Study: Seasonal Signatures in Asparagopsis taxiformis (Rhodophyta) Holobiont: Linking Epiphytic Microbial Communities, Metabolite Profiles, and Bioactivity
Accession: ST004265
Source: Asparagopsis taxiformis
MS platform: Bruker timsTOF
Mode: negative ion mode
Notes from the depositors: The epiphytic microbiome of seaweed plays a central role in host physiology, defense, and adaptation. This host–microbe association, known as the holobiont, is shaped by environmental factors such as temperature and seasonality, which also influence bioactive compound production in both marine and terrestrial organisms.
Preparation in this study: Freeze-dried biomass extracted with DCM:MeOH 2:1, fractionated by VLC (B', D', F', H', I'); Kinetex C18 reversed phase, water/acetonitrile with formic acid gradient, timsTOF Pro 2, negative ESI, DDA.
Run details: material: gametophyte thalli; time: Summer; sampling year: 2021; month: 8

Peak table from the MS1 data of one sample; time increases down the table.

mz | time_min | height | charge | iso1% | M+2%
290.8157 | 8.60 | 2.2e3 | - | - | -
433.3321 | 8.63 | 6.9e3 | - | - | -
373.0671 | 8.63 | 6.5e3 | - | - | -
510.7239 | 8.63 | 4.8e3 | - | - | -
506.7273 | 8.63 | 4.6e3 | - | - | -
674.8017 | 8.63 | 4.1e3 | - | - | -
662.5122 | 8.63 | 4.0e3 | - | - | -
626.8236 | 8.63 | 2.9e3 | - | - | -
634.8268 | 8.63 | 2.8e3 | - | - | -
642.8201 | 8.63 | 2.6e3 | - | - | -
628.8214 | 8.63 | 2.1e3 | - | - | -
718.7506 | 8.63 | 1.8e3 | - | - | -
676.7983 | 8.65 | 2.6e3 | - | - | -
334.9113 | 8.67 | 6.9e3 | - | - | -
509.5991 | 8.67 | 5.3e3 | - | - | -
336.9095 | 8.67 | 3.6e3 | - | - | -
558.8978 | 8.67 | 1.2e3 | - | - | -
672.8035 | 8.69 | 2.6e3 | - | - | -
266.8181 | 8.69 | 2.2e3 | - | - | -
720.7488 | 8.69 | 1.9e3 | - | - | -
429.2471 | 8.72 | 4.5e3 | - | - | -
484.3052 | 8.72 | 4.4e3 | - | - | -
219.1390 | 8.72 | 2.5e3 | - | - | -
134.9731 | 8.72 | 1.9e3 | - | - | -
284.7418 | 8.74 | 5.4e3 | - | - | -
288.7377 | 8.74 | 4.7e3 | - | - | -
410.8234 | 8.74 | 4.6e3 | - | - | -
307.1954 | 8.74 | 3.6e3 | - | - | -
670.8043 | 8.74 | 1.2e3 | - | - | -
398.3268 | 8.76 | 4.1e3 | - | - | -
568.8566 | 8.76 | 1.3e3 | - | - | -
334.3116 | 8.79 | 4.6e3 | - | - | -
136.8776 | 8.79 | 2.5e3 | - | - | -
489.2684 | 8.79 | 2.1e3 | - | - | -
319.2278 | 8.81 | 2.3e3 | - | - | -
468.2329 | 8.81 | 1.7e3 | - | - | -
534.3018 | 8.84 | 5.3e3 | - | - | -
510.7407 | 8.84 | 2.6e3 | - | - | -
430.2493 | 8.84 | 1.5e3 | - | - | -
350.3065 | 8.86 | 4.4e3 | - | - | -
